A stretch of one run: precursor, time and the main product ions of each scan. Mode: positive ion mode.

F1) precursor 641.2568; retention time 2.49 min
       M/Z  INTENSITY
---------------------
  372.2292          8
  371.2270        100
  273.0247          4
  271.0292         14
  265.1561          3
  183.0606          3
  177.1117         19
  156.0106         23
  133.0840         22
   89.0608         28

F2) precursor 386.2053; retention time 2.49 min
       M/Z  INTENSITY
---------------------
  372.2299          8
  371.2272        100
  327.1998          3
  221.1387          3
  177.1116         16
  133.0857         42
   89.0599         42

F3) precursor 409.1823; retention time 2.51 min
       M/Z  INTENSITY
---------------------
  409.1823         72
  407.1890        100
  349.1850         10

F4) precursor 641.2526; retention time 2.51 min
       M/Z  INTENSITY
---------------------
  373.2288          4
  372.2295         15
  371.2268        100
  283.1740          2
  273.0336          3
  271.0308         13
  177.1125         12
  156.0108          9
  133.0850         22
   89.0599         16

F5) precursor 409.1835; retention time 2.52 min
       M/Z  INTENSITY
---------------------
  409.1827         11
  407.1889        100
  349.1831         10

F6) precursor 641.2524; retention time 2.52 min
       M/Z  INTENSITY
---------------------
  373.2340          3
  372.2271         20
  371.2265        100
  283.1703          3
  271.0319         15
  177.1096         13
  156.0106          9
  134.0894          3
  133.0853         22
   89.0602         16

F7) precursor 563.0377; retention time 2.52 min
       M/Z  INTENSITY
---------------------
  561.2162          3
  482.2690          4
  481.2585         15
  326.9888          3
  312.0477          3
  311.0255          6
  294.0161         12
  293.0134        100
  271.0263          4
  156.0079          4

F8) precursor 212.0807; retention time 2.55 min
       M/Z  INTENSITY
---------------------
  212.0793        100
  195.1235         12
  183.0738         34
  177.0719          8
  168.0604         15
  161.0655         30
  155.0378          9
  148.0579          9
  113.0341          9
   97.1032          9

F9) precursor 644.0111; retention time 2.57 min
       M/Z  INTENSITY
---------------------
  644.0099        100
  641.3334          8
  640.9919         14
  622.0164          9
  602.0218         12
  483.1085          9
  440.9791          8
  322.9422          7
  283.1158         11
  238.9157          7

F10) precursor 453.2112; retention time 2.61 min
       M/Z  INTENSITY
---------------------
  453.2075        100
  451.2124        100
  451.1587          2
  451.1346          2
  450.8702          2
  433.1650          2
  407.2253          5
  407.1872          4
  251.0690          2

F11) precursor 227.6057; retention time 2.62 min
       M/Z  INTENSITY
---------------------
  225.0648         16
  207.0546        100
  205.0908         79
  189.0424         26
  183.0778         60
  181.0395         17
  163.0262         33
  161.0639         50
  148.0582         10
  139.0523         27

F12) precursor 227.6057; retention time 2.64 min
       M/Z  INTENSITY
---------------------
  208.0564         21
  207.0554         38
  205.0916        100
  183.0793         41
  181.0378         23
  174.0704         20
  163.0251         34
  161.0657         75
  145.0178         33
  139.0505         19

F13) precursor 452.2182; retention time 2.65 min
       M/Z  INTENSITY
---------------------
  452.2183        100
  394.2125          8
  393.2100         52

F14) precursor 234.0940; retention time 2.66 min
       M/Z  INTENSITY
---------------------
  234.0922        100
  207.0585         12
  205.0893         18
  205.0192         12
  168.0523         21
  163.0244         11
  161.0635         24
  160.0472         11
  152.0594         11
   88.0456         13

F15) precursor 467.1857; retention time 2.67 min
       M/Z  INTENSITY
---------------------
  467.1868         52
  465.1913        100
  407.1891         21
  407.1332          4
  349.1896          6
  312.9665          3
  222.8216          5
  219.0583          4
  207.0527          4
  115.0785          3

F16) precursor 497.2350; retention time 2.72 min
       M/Z  INTENSITY
---------------------
  497.2358        100
  495.2413         61
  459.1142          2
  407.1917          1
  363.1594          1
  327.2129          1

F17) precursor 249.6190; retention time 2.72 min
       M/Z  INTENSITY
---------------------
  233.0666         21
  227.1037        100
  225.0589         16
  207.0539         45
  205.0904         64
  183.0764         29
  181.0415         14
  163.0290         18
  161.0630         20
  145.0173         18

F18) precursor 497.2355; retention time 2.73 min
       M/Z  INTENSITY
---------------------
  497.2363         79
  495.2415        100
  437.2357          8

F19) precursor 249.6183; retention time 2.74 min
       M/Z  INTENSITY
---------------------
  233.0698         47
  227.1027        100
  207.0519         37
  205.0901         40
  183.0786         52
  174.0740         24
  163.0297         29
  161.0657         44
  145.0169         25
  139.0518         20

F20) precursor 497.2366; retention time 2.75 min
       M/Z  INTENSITY
---------------------
  497.2389         18
  495.2412        100
  438.2424          3
  437.2350         11

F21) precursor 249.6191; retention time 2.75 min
       M/Z  INTENSITY
---------------------
  233.0710         40
  227.1032         94
  225.0634         10
  207.0530         69
  205.0923        100
  183.0785         16
  181.0377         12
  163.0242         50
  161.0652         33
  123.1184         10

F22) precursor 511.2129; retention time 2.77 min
       M/Z  INTENSITY
---------------------
  511.2148         62
  509.2218        100
  509.1100          7
  451.2060          8
  415.1715          5
  393.2017          6
  360.9016          4
  294.8992          5
  291.1114          6
  277.1032          6

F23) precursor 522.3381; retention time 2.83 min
       M/Z  INTENSITY
---------------------
  522.3393          4
  520.3328         84
  505.3116          5
  504.3093         22
  503.3059        100
  265.1633          4
  221.1359          7
  177.1116         20
  133.0858         45
   89.0600         40

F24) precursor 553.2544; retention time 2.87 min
       M/Z  INTENSITY
---------------------
  551.3511         28
  551.2638         29
  550.3445        100
  516.2452         25
  496.2433         72
  495.2458         90
  495.1854         23
  477.0074         28
  177.1128         32
  133.9212         23

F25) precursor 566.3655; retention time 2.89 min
       M/Z  INTENSITY
---------------------
  566.3622          7
  564.3586        100
  549.3380          3
  548.3339         14
  547.3321         64
  221.1380          5
  177.1115         13
  133.0858         38
  131.0692          3
   89.0599         37

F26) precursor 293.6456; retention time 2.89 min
       M/Z  INTENSITY
---------------------
  277.0941         63
  271.1310        100
  251.0780         49
  249.1151         28
  233.0705         33
  218.1001         28
  207.0533         42
  205.0882         35
  163.0283         25
  161.0652         39

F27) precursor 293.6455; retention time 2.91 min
       M/Z  INTENSITY
---------------------
  277.0929         39
  271.1311        100
  251.0795         64
  249.1192         44
  233.0683         49
  207.0510         46
  181.0385         30
  174.0720         38
  163.0281         49
  145.0151         39

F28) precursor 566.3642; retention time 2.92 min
       M/Z  INTENSITY
---------------------
  566.3624          7
  564.3589        100
  549.3378          5
  548.3365         18
  547.3322         72
  221.1391          5
  177.1114         14
  133.0857         35
   89.0599         37
   87.0452          3

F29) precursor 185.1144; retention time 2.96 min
       M/Z  INTENSITY
---------------------
  185.1143        100
  182.0403         14
  170.9865          8
  163.1154         11
  159.9802          7
  155.9730          6
  144.9616          5
  134.9581          5
  131.9679          6
  117.9818          5

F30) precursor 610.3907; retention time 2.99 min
       M/Z  INTENSITY
---------------------
  610.3917          5
  608.3852        100
  593.3644          3
  592.3630         12
  591.3589         46
  221.1384          3
  177.1122         12
  133.0857         30
   89.0602         27
   87.0436          3

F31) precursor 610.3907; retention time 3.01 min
       M/Z  INTENSITY
---------------------
  608.3850        100
  592.3605         13
  591.3571         51
  221.1367          3
  177.1124         12
  133.0854         31
  131.0716          2
   89.0601         29

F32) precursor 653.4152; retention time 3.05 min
       M/Z  INTENSITY
---------------------
  653.4149         88
  637.3931          8
  636.3855         29
  635.3848         98
  221.1373         10
  177.1120         40
  134.0898         10
  133.0857         99
   89.0601        100
   87.0449          9

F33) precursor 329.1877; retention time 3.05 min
       M/Z  INTENSITY
---------------------
  283.1678         12
  232.1263         10
  221.1418         14
  210.1197         10
  188.1015         31
  177.1132         27
  166.0900         38
  144.0767         46
  133.0864         84
   89.0606        100

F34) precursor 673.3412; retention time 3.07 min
       M/Z  INTENSITY
---------------------
  673.3424         58
  671.3474        100
  614.3445          4
  613.3436          8

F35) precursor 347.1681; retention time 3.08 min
       M/Z  INTENSITY
---------------------
  347.1667        100
  344.1689          4
  219.0504          3
  218.1015          3
  205.0094          4
  204.0677          3
  182.0595          6
  151.0554          3
  125.0263          4
   77.0589          3

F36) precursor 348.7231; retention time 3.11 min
       M/Z  INTENSITY
---------------------
  221.1414         15
  199.1249          8
  177.1115         39
  166.0888         12
  155.1016         19
  144.0752         11
  133.0849         71
  124.0809         11
   89.0604        100
   80.0554         11

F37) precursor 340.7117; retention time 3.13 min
       M/Z  INTENSITY
---------------------
  339.1187          9
  221.1372          7
  177.1113         29
  155.0971         12
  133.0858         81
  131.0701          8
  124.0809         28
  102.0681         25
   89.0606        100
   80.0543         13

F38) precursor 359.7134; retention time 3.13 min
       M/Z  INTENSITY
---------------------
  254.1433         19
  251.0792         19
  233.0685         28
  232.1281         16
  210.1149         16
  188.1009         16
  166.0900         52
  144.0778         27
  133.0868         58
   89.0601        100

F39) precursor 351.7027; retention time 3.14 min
       M/Z  INTENSITY
---------------------
  329.1899         11
  232.1260          9
  210.1192         11
  188.1023         26
  177.1125         41
  166.0909         69
  144.0763         34
  133.0866         38
   90.0616          9
   89.0606        100

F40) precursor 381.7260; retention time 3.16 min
       M/Z  INTENSITY
---------------------
  373.7196         22
  373.2090         47
  359.1835         17
  233.0687         30
  210.1169         27
  188.1028         59
  166.0897         60
  144.0774         54
  133.0847         85
   89.0597        100

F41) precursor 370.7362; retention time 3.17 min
       M/Z  INTENSITY
---------------------
  369.1812         11
  362.2238         21
  221.1374         23
  199.1234         19
  177.1111         44
  155.1005         20
  144.0782         18
  133.0856         69
   89.0602        100
   87.0459         16

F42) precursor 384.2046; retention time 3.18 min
       M/Z  INTENSITY
---------------------
  384.2045        100
  382.1956          4
  381.6993          4
  232.1270          2
  177.1142          3
  167.0943          2
  166.0900          5
  144.0787          4
  133.0857          4
   89.0599         10

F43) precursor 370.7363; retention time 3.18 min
       M/Z  INTENSITY
---------------------
  243.1546         15
  221.1377         22
  188.1036         14
  177.1105         61
  166.0903         21
  155.0976         20
  144.0765         16
  133.0853         88
   89.0600        100
   80.0569         13

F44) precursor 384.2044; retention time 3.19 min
       M/Z  INTENSITY
---------------------
  384.2036        100
  382.1994          2
  381.6981          6
  210.1152          3
  188.1036          3
  177.1145          3
  166.0925          3
  144.0739          3
  133.0904          3
   89.0614          8

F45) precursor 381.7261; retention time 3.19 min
       M/Z  INTENSITY
---------------------
  373.2136         54
  277.0938         14
  254.1450         19
  232.1352         15
  210.1154         63
  188.1025         28
  177.1124         22
  166.0865         27
  133.0851         68
   89.0599        100

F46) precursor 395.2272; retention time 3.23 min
       M/Z  INTENSITY
---------------------
  232.1285         10
  221.1389         14
  199.1246         15
  188.1033         32
  177.1115         41
  166.0904         29
  144.0771         40
  133.0856         73
  102.0671          8
   89.0605        100

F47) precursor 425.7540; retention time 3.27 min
       M/Z  INTENSITY
---------------------
  417.2417         61
  254.1423         27
  232.1289         24
  210.1161         42
  188.1036         44
  177.1125         32
  166.0894         48
  144.0777         28
  133.0857         56
   89.0602        100

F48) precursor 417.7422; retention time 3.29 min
       M/Z  INTENSITY
---------------------
  254.1452         10
  232.1302         22
  221.1374         21
  210.1130         15
  188.1032         23
  177.1109         39
  166.0890         61
  144.0770         68
  133.0850         44
   89.0603        100

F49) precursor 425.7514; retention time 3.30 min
       M/Z  INTENSITY
---------------------
  417.2408         67
  217.1050         32
  210.1192         23
  207.0509         20
  188.0997         40
  177.1104         57
  166.0892         49
  144.0737         31
  133.0851         92
   89.0591        100

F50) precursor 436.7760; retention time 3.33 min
       M/Z  INTENSITY
---------------------
  435.2280         18
  243.1516         18
  221.1370         31
  199.1240         24
  177.1117         71
  166.0905         29
  155.0981         18
  144.0747         19
  133.0857         81
   89.0593        100

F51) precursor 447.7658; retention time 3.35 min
       M/Z  INTENSITY
---------------------
  439.7558         29
  439.2598         48
  254.1436         25
  210.1164         39
  188.1041         27
  177.1114         54
  166.0891         30
  144.0780         47
  133.0863        100
   89.0584         47

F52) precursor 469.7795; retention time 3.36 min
       M/Z  INTENSITY
---------------------
  461.7634         19
  461.2661         88
  254.1443         20
  210.1171         27
  188.1029         46
  177.1121         31
  166.0891         67
  144.0767         22
  133.0862        100
   89.0606         69

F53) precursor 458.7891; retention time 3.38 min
       M/Z  INTENSITY
---------------------
  457.2362         31
  243.1503         24
  221.1420         16
  199.1241         27
  188.1026         30
  177.1115         61
  166.0888         34
  144.0767         22
  133.0853         92
   89.0606        100

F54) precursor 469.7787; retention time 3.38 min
       M/Z  INTENSITY
---------------------
  461.7673         23
  461.2670         67
  254.1442         25
  232.1325         23
  188.1027         26
  177.1119         38
  166.0903         60
  144.0750         29
  133.0856        100
   89.0592         66

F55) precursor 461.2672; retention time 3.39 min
       M/Z  INTENSITY
---------------------
  232.1291         15
  221.1375         25
  210.1163         20
  188.1018         25
  177.1131         45
  166.0908         23
  155.0987         18
  144.0773         27
  133.0853         58
   89.0597        100

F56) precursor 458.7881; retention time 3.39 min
       M/Z  INTENSITY
---------------------
  457.2338         22
  221.1364         18
  210.1151         22
  199.1255         25
  188.1030         35
  177.1113         80
  155.1005         27
  133.0847         99
   89.0606        100
   80.0556         24

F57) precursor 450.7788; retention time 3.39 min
       M/Z  INTENSITY
---------------------
  221.1392         12
  220.1348          9
  178.1167         10
  177.1128         96
  155.0988         27
  133.0856         90
  131.1372          8
  124.0814         18
   89.0613        100
   80.0550         19

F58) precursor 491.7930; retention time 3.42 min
       M/Z  INTENSITY
---------------------
  483.7806         37
  483.2856         92
  232.1328         40
  221.1358         42
  188.1048         56
  177.1116         78
  166.0893         40
  144.0769         45
  133.0856        100
   89.0605        100

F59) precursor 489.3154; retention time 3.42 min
       M/Z  INTENSITY
---------------------
  487.2660         26
  483.2829         70
  481.3058         28
  480.8068         27
  210.1138         29
  188.1022         31
  177.1127         48
  166.0909         39
  133.0843        100
   89.0603        100

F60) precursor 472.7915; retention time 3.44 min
       M/Z  INTENSITY
---------------------
  243.1532          7
  199.1245         23
  177.1125         34
  175.1039         11
  155.1009         14
  134.0904         15
  133.0853        100
  131.0694          5
  124.0801         21
   89.0601         81

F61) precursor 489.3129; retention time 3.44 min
       M/Z  INTENSITY
---------------------
  483.2828         52
  480.8030         26
  254.1414         30
  232.1363         49
  188.1035         66
  177.1113         39
  133.0871        100
  103.0382         27
   89.0606         63
   87.0451         28

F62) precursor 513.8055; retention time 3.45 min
       M/Z  INTENSITY
---------------------
  505.7934         49
  505.2877         57
  276.1504         27
  254.1460         26
  232.1280         28
  188.1026         29
  177.1124         43
  166.0941         33
  133.0849        100
   89.0602         65

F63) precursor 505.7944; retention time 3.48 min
       M/Z  INTENSITY
---------------------
  254.1419         19
  232.1321         23
  219.1171         17
  210.1117         17
  188.1026         48
  177.1107         50
  166.0872         17
  133.0872        100
   89.0608         91
   87.0452         25

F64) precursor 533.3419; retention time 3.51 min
       M/Z  INTENSITY
---------------------
  531.7932         21
  527.8072         20
  527.3073         46
  525.8239         17
  276.1596         26
  177.1127         36
  144.0768         19
  133.0850         96
   89.0607        100
   87.0462         18

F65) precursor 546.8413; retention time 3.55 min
       M/Z  INTENSITY
---------------------
  298.1631         13
  243.1586         15
  221.1395         33
  210.1161         37
  199.1239         36
  188.1037         26
  177.1113         67
  155.0990         23
  133.0849        100
   89.0599         91

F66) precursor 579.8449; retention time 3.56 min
       M/Z  INTENSITY
---------------------
  579.8434        100
  571.8351         46
  571.3295         61
  569.3524         30
  568.8520         31
  210.1150         35
  188.1029         28
  177.1105         37
  133.0858         79
   89.0602         69

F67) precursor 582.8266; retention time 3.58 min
       M/Z  INTENSITY
---------------------
  582.8255        100
  580.3465         23
  579.8419         34
  571.3335         36
  221.1365         13
  188.0996          9
  177.1140         21
  144.0771         13
  133.0871         45
   89.0603         42

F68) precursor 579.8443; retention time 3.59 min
       M/Z  INTENSITY
---------------------
  579.8521          9
  265.1665         17
  243.1494         11
  221.1387         34
  199.1260         19
  177.1123         57
  133.0856        100
  102.0676         11
   89.0601         75
   80.0550         12

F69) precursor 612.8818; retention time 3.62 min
       M/Z  INTENSITY
---------------------
  611.3265         18
  243.1525         13
  232.1300         20
  221.1375         22
  188.1030         21
  177.1129         46
  166.0883         14
  133.0856        100
   89.0602         88
   87.0455         13

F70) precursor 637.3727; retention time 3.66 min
       M/Z  INTENSITY
---------------------
  637.3738         19
  634.8953         18
  254.1482         20
  232.1322         15
  221.1396         16
  210.1160         24
  177.1116         63
  166.0875         17
  133.0855        100
   89.0598         95

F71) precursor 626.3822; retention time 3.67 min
       M/Z  INTENSITY
---------------------
  624.0352         29
  623.0336        100
  243.1512         11
  221.1383         21
  199.1245         18
  177.1127         40
  155.0991          8
  133.0857         60
   89.0603         29
   87.0454          9

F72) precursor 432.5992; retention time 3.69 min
       M/Z  INTENSITY
---------------------
  221.1410         13
  199.1261         13
  177.1122         38
  155.0992         21
  146.0935         13
  133.0853         61
  124.0814         42
  102.0690         32
   89.0602        100
   87.0452         11

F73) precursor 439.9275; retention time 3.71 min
       M/Z  INTENSITY
---------------------
  188.1056         35
  177.1118         55
  168.1049         24
  166.0910         25
  155.0995         27
  144.0749         39
  133.0862        100
  124.0806         29
   89.0609         36
   80.0565         28

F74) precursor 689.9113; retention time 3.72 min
       M/Z  INTENSITY
---------------------
  689.9133        100
  687.9395         22
  687.4349         32
  681.9068         17
  681.4014         22
  678.9255         25
  177.1113         39
  144.0771         15
  133.0861         60
   89.0608         41

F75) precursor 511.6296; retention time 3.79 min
       M/Z  INTENSITY
---------------------
  254.1413         19
  235.7927         18
  215.1289         57
  210.1152         66
  188.1026         40
  177.1122        100
  166.0892         52
  144.0777         41
  133.0843         81
   89.0600         95

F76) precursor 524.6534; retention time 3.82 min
       M/Z  INTENSITY
---------------------
  254.1417         28
  232.1296         25
  210.1171         26
  188.1037         32
  177.1123         58
  166.0900         19
  155.0984         22
  144.0766         29
  133.0851         86
   89.0601        100

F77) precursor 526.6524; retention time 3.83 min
       M/Z  INTENSITY
---------------------
  221.1376         25
  210.1144         18
  199.1252         13
  188.1017         13
  177.1115         53
  166.0906         26
  144.0770         14
  133.0855        100
  124.0812         20
   89.0600         79

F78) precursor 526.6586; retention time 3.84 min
       M/Z  INTENSITY
---------------------
  265.1624         18
  243.1540         19
  221.1380         24
  210.1166         17
  188.1052         22
  177.1112         64
  133.0858        100
  124.0828         17
   89.0603         89
   80.0556         17

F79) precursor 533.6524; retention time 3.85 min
       M/Z  INTENSITY
---------------------
  221.1378         22
  188.1033         17
  177.1124         56
  166.0891         23
  155.0994         26
  144.0774         18
  133.0856        100
  124.0810         19
  102.0676         20
   89.0600         78

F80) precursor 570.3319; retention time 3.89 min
       M/Z  INTENSITY
---------------------
  564.9933         16
  232.1313         17
  221.1372         30
  188.1025         35
  177.1117         46
  166.0914         23
  144.0775         26
  133.0855        100
  124.0812         17
   89.0600         78

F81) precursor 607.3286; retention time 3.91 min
       M/Z  INTENSITY
---------------------
  607.3301        100
  605.3740          2
  591.9880          2
  587.6498          2
  586.6636          2
  585.0020          2
  584.6595          2
  543.0524          2
  215.1281          2
  157.0498          2

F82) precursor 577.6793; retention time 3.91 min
       M/Z  INTENSITY
---------------------
  265.1598         12
  221.1403         28
  199.1236         20
  188.1020         12
  177.1119         50
  166.0913         15
  155.0997         12
  144.0771         12
  133.0857        100
   89.0599         67

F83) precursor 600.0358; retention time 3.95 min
       M/Z  INTENSITY
---------------------
  221.1355         30
  199.1279         42
  177.1111         92
  168.1094         38
  166.0900         40
  155.0984         28
  144.0753         28
  133.0857        100
  124.0808         45
   89.0590         98

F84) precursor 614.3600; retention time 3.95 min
       M/Z  INTENSITY
---------------------
  265.1648         26
  243.1483         16
  232.1311         16
  221.1367         22
  177.1126         75
  166.0905         25
  144.0780         21
  133.0849         56
   89.0608        100
   87.0422         26

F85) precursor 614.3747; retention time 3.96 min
       M/Z  INTENSITY
---------------------
  232.1352         29
  221.1391         27
  210.1142         23
  177.1129         85
  155.0990         24
  144.0755         27
  133.0849        100
  124.0806         27
  102.0686         32
   89.0607         65

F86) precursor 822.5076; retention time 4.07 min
       M/Z  INTENSITY
---------------------
  822.5105         67
  733.1399         18
  718.7641         22
  345.1983         16
  281.1164         16
  259.1591         19
  216.1323         32
  215.1281        100
  133.0838         23
   89.0614         17

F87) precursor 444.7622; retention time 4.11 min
       M/Z  INTENSITY
---------------------
  433.2090         70
  427.2429         74
  333.0751         98
  259.1197         74
  229.1794         79
  216.1397        100
  215.1368         72
  215.1184         72
  146.0981         74
  121.0756         79

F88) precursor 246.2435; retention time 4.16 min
       M/Z  INTENSITY
---------------------
  246.2447        100
  228.2267          6
  227.0426         11
  184.9884         14
  183.1573         10
  151.1113         11
  131.0020          9
  106.0893          7
   85.1009         10

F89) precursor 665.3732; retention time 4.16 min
       M/Z  INTENSITY
---------------------
  665.3774        100
  549.2587          8
  463.2502          8
  439.1467          8
  420.0870          7
  381.1743          7
  211.1395          8
  163.1495          6
  149.0588          7
  133.0862          9

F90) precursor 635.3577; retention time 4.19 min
       M/Z  INTENSITY
---------------------
  635.3633        100
  614.3695         11
  354.2383         15
  255.1435         12
  177.1124         14
  133.0880         29
  124.0827         25
  120.0820         12
  102.0679         36
   89.0587         19

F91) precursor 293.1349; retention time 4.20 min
       M/Z  INTENSITY
---------------------
  293.1382        100
  291.0893          7
  244.0907          6
  233.1212         10
  215.1274          7
  145.0544          7
  107.0814          7
  101.0840         10
   96.0848          7
   93.0718          7

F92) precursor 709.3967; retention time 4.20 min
       M/Z  INTENSITY
---------------------
  709.3923        100
  707.3825          9
  707.2222         11
  689.8683          8
  685.4653         16
  594.2155          8
  425.1366          8
  398.2918          9
  395.2170         10
  262.1271          8

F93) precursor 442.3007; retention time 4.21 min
       M/Z  INTENSITY
---------------------
  442.3020         33
  426.2940          6
  425.2730         32
  399.9681          5
  317.1873          5
  174.0721          5
  144.1114         10
  143.1060        100
  133.0847         15
   93.0739          5

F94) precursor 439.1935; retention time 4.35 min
       M/Z  INTENSITY
---------------------
  439.1964        100
  379.1702         15
  377.1594          6
  339.2028          7
  319.1493         10
  300.1793          6
  263.0520          7
  190.9254          6
  119.0857         11
   89.0585          6

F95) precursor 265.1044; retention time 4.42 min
       M/Z  INTENSITY
---------------------
  265.1060        100
  253.0574         16
  212.8806          6
  101.0992          6
   85.0675          7
   81.0720          6

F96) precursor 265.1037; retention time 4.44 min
       M/Z  INTENSITY
---------------------
  265.1031        100
  263.2403          7
  257.0796          6
  254.0268          8
  243.0615          5
  172.9131          9
  149.0610          5
  135.0429          7
   98.9814          8

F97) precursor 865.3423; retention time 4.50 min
       M/Z  INTENSITY
---------------------
  865.3419        100
  862.4045         13
  756.9396         15
  741.3146         12
  517.1570         11
  374.9130         10
  330.2442         12
  237.0703         12
  193.0502         12
  175.0946         10

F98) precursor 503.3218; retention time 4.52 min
       M/Z  INTENSITY
---------------------
  503.3199        100
  501.2605         12
  402.1757         10
  375.2349         10
  245.1490          9
  211.7746          9
  203.0748         16
  154.0778         10
  143.0889         11
  119.0876         10

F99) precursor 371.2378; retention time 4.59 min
       M/Z  INTENSITY
---------------------
  371.2390        100
  369.2202         24
  358.0101         10
  328.0025         14
  227.9638          9
  221.9806          9
  211.0445          8
  177.1224         14
  168.0966         12
  136.9908          9

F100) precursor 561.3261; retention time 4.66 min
       M/Z  INTENSITY
---------------------
  561.3234        100
  559.2045         12
  558.4392         10
  505.2073          9
  443.2422          8
  396.1524          9
  331.1615          9
  235.7902         10
  184.8838         10
   89.0579         12

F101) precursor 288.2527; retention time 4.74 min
       M/Z  INTENSITY
---------------------
  288.2558        100
  269.0729         10
  242.2507         30
  216.1203          7
  202.1071          8
  165.9850          8
  153.1313          6
  151.1114          9
  102.0584          8
   88.0787         16

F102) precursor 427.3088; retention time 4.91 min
       M/Z  INTENSITY
---------------------
  427.3047          2
  410.2864          4
  409.2772         11
  172.1426          9
  171.1377        100
  133.0849          3

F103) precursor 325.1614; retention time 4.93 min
       M/Z  INTENSITY
---------------------
  325.1643        100
  323.1831         38
  288.1863          7
  265.1394         26
  264.1630          6
  263.2050          5
  181.1199          6
  177.1592          6
   83.0483          6
   81.0726          6

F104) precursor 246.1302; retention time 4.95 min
       M/Z  INTENSITY
---------------------
  246.1310        100
  225.0581          4
  207.0552         16
  189.0446          4
  183.0724          4
  181.0435          5
  171.1369         29
  124.0890          7
  110.1074          4
  109.1013          5

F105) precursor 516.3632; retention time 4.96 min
       M/Z  INTENSITY
---------------------
  514.3582         20
  498.3343          4
  497.3318         17
  172.1413          9
  171.1376        100
  133.0853          4
   89.0599          4

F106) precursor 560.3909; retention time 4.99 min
       M/Z  INTENSITY
---------------------
  560.3928          2
  558.3848         34
  542.3620          6
  541.3585         22
  419.2285          2
  177.1115          2
  172.1412         10
  171.1375        100
  133.0853          5
   89.0600          6

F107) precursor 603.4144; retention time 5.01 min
       M/Z  INTENSITY
---------------------
  603.4150         11
  586.3920          5
  585.3837         16
  463.2443          2
  172.1397         11
  171.1377        100
  133.0853          8
   89.0602          7

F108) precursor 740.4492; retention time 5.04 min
       M/Z  INTENSITY
---------------------
  740.4495        100
  736.4915          2
  595.3305          3
  171.1380          3

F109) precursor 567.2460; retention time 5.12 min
       M/Z  INTENSITY
---------------------
  565.3115         61
  476.2506         65
  451.2965         69
  449.2527         76
  447.1867         94
  354.3990         61
  327.1596         63
  326.1409         69
  245.1554        100
  229.1951         67

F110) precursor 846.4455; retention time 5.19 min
       M/Z  INTENSITY
---------------------
  843.3693         10
  438.2047          7
  437.1947         29
  432.2363         14
  416.2084         13
  415.2127        100
  341.2073          8
  135.0799         35
  133.0829          8
  119.0879         31

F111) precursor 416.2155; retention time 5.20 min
       M/Z  INTENSITY
---------------------
  416.2157          4
  135.0795         14
  129.0542          2
  120.0887         12
  119.0856        100
  107.0861          3

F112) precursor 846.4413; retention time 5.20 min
       M/Z  INTENSITY
---------------------
  842.3386         16
  437.1938         40
  432.2514         18
  416.2197         18
  416.1981         17
  415.2083        100
  341.2050         10
  281.1393         38
  147.0665         14
  119.0870         61

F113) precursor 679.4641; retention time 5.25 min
       M/Z  INTENSITY
---------------------
  679.4572        100
  677.4200          9
  677.2842          6
  411.1981         11
  371.1581          7
  357.1541         11
  271.1403          6
  199.1791          8
  117.0911          9
   91.0582          8

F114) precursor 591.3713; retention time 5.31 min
       M/Z  INTENSITY
---------------------
  591.3715        100
  589.3398         10
  513.2845          7
  355.1760          7
  293.1443          7
  269.2029          8
  255.1772         10
  177.1120          7
  133.0986          6
  102.1087          7

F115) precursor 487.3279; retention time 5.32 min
       M/Z  INTENSITY
---------------------
  487.3265        100
  449.1575         10
  444.1550         23
  421.1291         15
  413.2583         11
  293.2076          9
  247.1709         18
  231.1873          9
  175.1503         10
  167.1087          9

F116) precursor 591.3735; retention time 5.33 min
       M/Z  INTENSITY
---------------------
  591.3685        100
  589.3505         15
  588.3131         12
  575.8801         10
  546.3828         17
  545.3698         19
  329.2037         13
  286.9330          9
  229.1632         12
   85.0667         10

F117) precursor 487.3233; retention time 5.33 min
       M/Z  INTENSITY
---------------------
  487.3273        100
  444.1530          8
  438.1931          7
  437.1921          9
  421.1397         11
  367.2060         10
  247.1735         12
  187.1486         17
  175.1523         13
  131.0870          7

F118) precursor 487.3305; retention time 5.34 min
       M/Z  INTENSITY
---------------------
  487.3275        100
  485.3195         18
  462.1861          9
  447.1689         10
  444.1511         22
  247.1682         11
  196.1542         10
  145.0991         10
  133.1025         11
  105.0681         13

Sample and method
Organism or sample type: Homo sapiens
Mass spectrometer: maXis impact HD
This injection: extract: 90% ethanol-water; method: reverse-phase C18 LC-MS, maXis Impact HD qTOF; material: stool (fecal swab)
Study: American Gut Phase 1 - Metabolomics
Tags: human, stool, fecal, metabolome
MassIVE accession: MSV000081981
